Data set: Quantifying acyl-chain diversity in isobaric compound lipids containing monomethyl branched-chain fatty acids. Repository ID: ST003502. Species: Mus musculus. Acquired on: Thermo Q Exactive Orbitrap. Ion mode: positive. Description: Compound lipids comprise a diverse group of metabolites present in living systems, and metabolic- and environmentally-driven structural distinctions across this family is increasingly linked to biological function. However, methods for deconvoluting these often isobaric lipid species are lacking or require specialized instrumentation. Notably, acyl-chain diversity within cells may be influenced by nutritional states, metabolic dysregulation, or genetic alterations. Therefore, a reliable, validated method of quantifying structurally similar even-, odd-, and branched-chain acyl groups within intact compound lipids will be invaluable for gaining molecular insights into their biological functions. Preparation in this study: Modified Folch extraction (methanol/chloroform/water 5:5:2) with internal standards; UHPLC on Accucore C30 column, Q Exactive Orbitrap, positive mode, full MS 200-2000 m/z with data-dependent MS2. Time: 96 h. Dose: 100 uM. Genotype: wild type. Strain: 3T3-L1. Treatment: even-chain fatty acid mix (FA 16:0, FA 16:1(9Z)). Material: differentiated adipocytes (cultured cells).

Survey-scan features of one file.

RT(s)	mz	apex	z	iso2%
1840	796.7368	6.2e5	1	-
1840	792.7064	5.9e5	1	-
1840	964.9259	5.5e5	1	-
1840	904.8310	4.7e5	1	-
1840	890.8154	4.7e5	1	-
1840	892.8313	4.2e5	1	-
1840	906.8467	4.1e5	1	-
1841	806.7224	6.1e5	1	-
1845	846.7538	5.6e5	1	-
1845	818.7224	4.9e5	-	-
1845	862.7849	4.1e5	-	-
1845	864.7995	4.3e5	-	-
1847	822.7532	2.5e6	1	-
1847	850.7841	1.9e6	1	-
1847	820.7381	1.9e6	1	-
1847	848.7691	1.8e6	1	-
1847	824.7676	1.3e6	1	14
1847	836.7684	9.9e5	1	-
1847	876.8005	8.0e5	1	-
1847	834.7537	7.5e5	1	-
1847	846.7538	7.2e5	1	-
1847	818.7228	7.1e5	1	-
1847	808.7376	6.8e5	1	-
1847	794.7220	5.8e5	1	-
1847	862.7847	5.5e5	1	-
1847	874.7848	5.3e5	1	-
1847	864.7997	4.4e5	1	-
1847	810.7532	4.2e5	1	-
1847	792.7064	3.9e5	1	-
1847	796.7374	3.9e5	1	-
1847	806.7227	3.8e5	1	-
1850	822.7533	3.8e6	1	-
1850	850.7842	3.1e6	1	24
1850	820.7380	2.9e6	1	-
1850	848.7691	2.7e6	1	-
1850	824.7678	2.2e6	1	14
1850	836.7689	1.5e6	1	-
1850	876.8004	1.5e6	1	-
1850	834.7535	1.1e6	1	-
1850	808.7378	1.0e6	1	-
1850	846.7536	1.0e6	1	-
1850	818.7230	9.7e5	1	-
1850	794.7221	8.6e5	1	-
1850	862.7851	8.5e5	1	-
1850	878.8145	7.8e5	1	-
1850	806.7224	7.3e5	1	-
1850	864.7989	7.0e5	1	28
1850	874.7851	6.8e5	1	-
1850	810.7532	6.4e5	1	-
1850	792.7069	6.1e5	1	-
1850	796.7368	5.0e5	1	-
1850	904.8313	4.4e5	1	-
1854	890.8885	4.3e5	1	25
1854	824.7676	4.2e6	1	13
1854	836.7684	2.9e6	1	-
1854	876.8002	2.6e6	1	-
1854	818.7229	2.5e6	1	-
1854	834.7536	2.4e6	1	-
1854	846.7537	2.3e6	1	-
1854	808.7380	2.2e6	1	-
1854	794.7222	2.0e6	1	-
1854	862.7846	1.6e6	1	-
1854	806.7225	1.5e6	1	-
1854	792.7067	1.4e6	1	-
1854	878.8144	1.4e6	1	24
1854	874.7850	1.3e6	1	-
1854	864.7992	1.3e6	1	29
1854	810.7527	1.2e6	1	-
1854	796.7373	1.1e6	1	-
1854	832.7383	7.5e5	1	-
1854	890.8173	7.5e5	1	-
1854	892.8307	7.1e5	1	-
1854	904.8311	6.8e5	1	-
1854	860.7691	6.5e5	1	-
1854	906.8465	5.9e5	1	-
1854	902.8170	5.8e5	1	-
1854	549.4875	5.0e5	-	-
1854	827.7079	4.2e5	1	-
1854	780.7066	4.0e5	1	-
1854	920.8621	3.8e5	1	24
1854	551.5030	3.8e5	-	-
1860	877.8039	5.0e5	-	-
1863	824.7679	3.0e6	1	15
1863	876.8006	2.1e6	1	-
1863	836.7691	2.1e6	1	-
1863	818.7230	1.9e6	1	-
1863	846.7541	1.8e6	1	-
1863	834.7538	1.7e6	1	-
1863	808.7382	1.7e6	1	-
1863	794.7224	1.4e6	1	-
1863	862.7852	1.3e6	1	-
1863	878.8148	1.1e6	1	28
1863	806.7229	1.1e6	1	-
1863	864.7996	1.0e6	1	26
1863	874.7855	1.0e6	1	-
1863	792.7074	1.0e6	1	-
1863	810.7531	9.5e5	1	-
1863	796.7369	8.1e5	1	-
1863	832.7386	6.4e5	1	-
1863	890.8161	6.2e5	1	-
1863	904.8315	6.0e5	1	-
1863	892.8313	5.5e5	1	-
1863	860.7694	4.9e5	1	-
1863	902.8166	4.8e5	1	-
1863	906.8468	4.5e5	1	-
1865	823.7575	1.3e6	-	-
1865	836.7691	9.6e5	1	-
1865	862.7855	6.0e5	-	-
1865	864.8002	4.8e5	-	-
1865	874.7856	4.5e5	-	-
1865	806.7232	4.4e5	-	-
1865	835.7579	4.1e5	-	-
1875	849.7731	8.3e5	-	-
1875	836.7689	6.9e5	-	-
1875	825.7720	5.3e5	-	-
1875	794.7220	4.4e5	-	-
1875	878.8149	4.2e5	1	-
1875	877.8040	4.2e5	-	-
1878	822.7537	1.9e6	1	-
1878	820.7384	1.5e6	1	-
1878	848.7694	1.4e6	-	-
1878	850.7847	1.4e6	1	-
1878	824.7681	9.4e5	-	-
1878	834.7540	6.6e5	1	-
1878	876.8006	6.4e5	-	-
1878	846.7542	5.7e5	1	-
1878	818.7226	5.6e5	-	-
1878	808.7383	5.3e5	1	-
1878	862.7849	4.1e5	1	-
1878	837.7731	3.9e5	-	-
1885	820.7379	1.3e6	1	-
1885	848.7691	1.2e6	1	-
1885	876.8006	7.1e5	1	-
1885	834.7537	5.1e5	1	-
1885	846.7540	4.9e5	-	-
1885	825.7725	4.8e5	-	-
1885	862.7849	4.3e5	1	-
1885	837.7726	4.0e5	-	-
1890	834.7536	7.1e5	1	-
1890	808.7378	6.9e5	1	-
1890	818.7224	6.8e5	-	-
1890	794.7225	5.8e5	-	-
1890	847.7569	4.2e5	-	-
1890	810.7529	3.9e5	-	-
1895	822.7530	4.0e6	1	-
1895	850.7840	3.2e6	1	26
1895	848.7690	3.0e6	1	-
1895	820.7379	3.0e6	1	-
1895	824.7675	2.4e6	1	16
1895	836.7685	1.5e6	1	-
1895	876.8002	1.4e6	1	-
1895	846.7539	1.2e6	1	-
1895	834.7533	1.1e6	1	-
1895	818.7225	1.1e6	1	-
1895	808.7379	1.1e6	1	-
1895	794.7219	9.0e5	1	-
1895	862.7846	9.0e5	1	-
1895	878.8143	8.5e5	1	30
1895	874.7847	7.2e5	1	-
1895	864.7988	7.1e5	1	-
1895	810.7528	6.9e5	1	16
1895	806.7226	6.8e5	1	-
1895	792.7063	6.5e5	1	-
1895	796.7369	5.5e5	1	14
1895	890.8158	4.6e5	1	-
1895	904.8310	4.5e5	1	-
1895	906.8457	4.2e5	1	-
1895	892.8305	4.2e5	1	-
1916	821.7419	7.8e5	-	-
1916	818.7228	5.3e5	-	-
